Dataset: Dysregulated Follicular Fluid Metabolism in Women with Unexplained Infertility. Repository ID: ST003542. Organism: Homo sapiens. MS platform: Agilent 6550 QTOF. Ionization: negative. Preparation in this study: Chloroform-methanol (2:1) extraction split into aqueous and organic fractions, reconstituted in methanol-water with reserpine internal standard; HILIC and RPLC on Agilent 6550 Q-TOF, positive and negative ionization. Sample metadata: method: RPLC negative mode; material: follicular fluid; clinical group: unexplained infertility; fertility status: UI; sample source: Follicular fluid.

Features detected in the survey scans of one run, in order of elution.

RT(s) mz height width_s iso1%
9 248.9198 4.4e2 8 -
10 244.9800 6.7e2 10 -
11 408.8917 5.4e2 6 -
12 154.9446 1.5e3 16 -
12 248.9866 5.3e2 9 -
12 171.0158 4.5e2 32 -
12 323.0049 4.2e2 4 -
12 322.7366 3.0e2 8 -
13 253.8206 4.0e2 6 -
13 314.9822 3.6e2 21 -
14 264.9847 5.6e2 41 -
14 356.9138 5.2e2 4 -
15 150.9794 4.3e2 8 -
15 202.9909 3.3e2 6 -
16 133.8829 4.6e2 6 -
17 168.9874 5.3e2 21 -
17 209.0018 4.7e2 10 -
17 238.8901 3.6e2 8 -
19 122.8878 5.3e2 9 -
19 250.8935 4.6e2 11 -
19 196.9814 4.4e2 48 -
19 358.9828 3.2e2 8 -
20 218.9852 4.8e2 12 -
20 137.0209 4.3e2 6 -
20 146.9830 4.0e2 11 -
21 264.7745 8.4e2 18 -
21 202.9571 4.3e2 9 -
21 140.9508 3.7e2 24 -
21 284.9897 3.2e2 9 -
22 228.9863 6.5e2 9 -
22 261.8087 4.2e2 17 -
22 208.9815 3.8e2 9 -
22 200.9562 3.8e2 12 -
22 258.7600 3.5e2 13 -
24 263.8450 5.0e2 27 -
24 254.7650 4.6e2 15 -
24 315.8275 4.3e2 45 -
24 282.9895 4.3e2 7 -
24 317.8262 3.4e2 6 -
25 356.9148 6.1e2 19 -
25 270.9755 4.5e2 13 -
25 120.9334 4.1e2 10 -
25 304.9792 3.9e2 7 -
25 250.9917 3.4e2 12 -
26 268.9782 4.6e2 13 -
26 296.9929 3.6e2 8 -
27 280.9329 8.0e2 29 -
27 176.9136 7.8e2 37 -
27 296.9472 5.0e2 27 -
27 133.8811 3.7e2 7 -
27 200.9928 3.3e2 14 -
28 232.9235 9.9e2 24 -
28 180.9803 9.9e2 21 -
28 194.9844 5.2e2 11 -
30 210.9448 7.2e2 18 -
30 110.9217 4.9e2 11 -
30 286.8752 4.6e2 14 -
31 192.8825 6.2e2 8 -
31 272.9014 5.9e2 37 -
31 266.9810 5.1e2 10 -
31 288.8710 3.9e2 13 -
31 124.8855 3.0e2 9 -
32 306.9931 3.7e2 10 -
33 154.9454 1.4e3 14 -
33 157.9042 9.0e2 39 -
33 216.9179 3.6e2 16 -
34 202.8252 6.0e2 9 -
34 262.9903 5.7e2 12 -
34 162.9977 5.6e2 19 -
34 222.8405 5.3e2 25 -
35 268.9863 6.3e2 6 -
35 257.9201 4.5e2 6 -
35 298.9007 4.3e2 8 -
36 250.8978 7.8e2 41 -
36 178.9758 7.7e2 14 -
36 332.9121 5.8e2 37 -
36 258.9747 3.9e2 21 -
37 236.8932 5.6e2 22 -
37 316.9983 3.8e2 17 -
37 294.9960 3.4e2 8 -
37 279.8485 2.8e2 9 -
38 135.8909 6.1e2 41 -
38 165.8346 5.6e2 27 -
38 212.8904 5.6e2 18 -
38 202.8219 5.2e2 10 -
38 236.9874 5.2e2 8 -
38 372.9993 5.1e2 23 -
38 274.9851 4.8e2 16 -
39 292.9796 4.6e2 18 -
40 228.9846 6.4e2 28 -
40 306.9321 6.4e2 21 -
40 271.0147 5.8e2 20 -
40 268.9072 5.6e2 20 -
40 284.9909 4.8e2 15 -
40 186.8664 4.8e2 8 -
40 152.9909 4.2e2 9 -
40 210.9956 4.1e2 6 -
40 222.9195 4.0e2 19 -
40 197.0000 3.9e2 8 -
42 180.9851 1.3e3 14 -
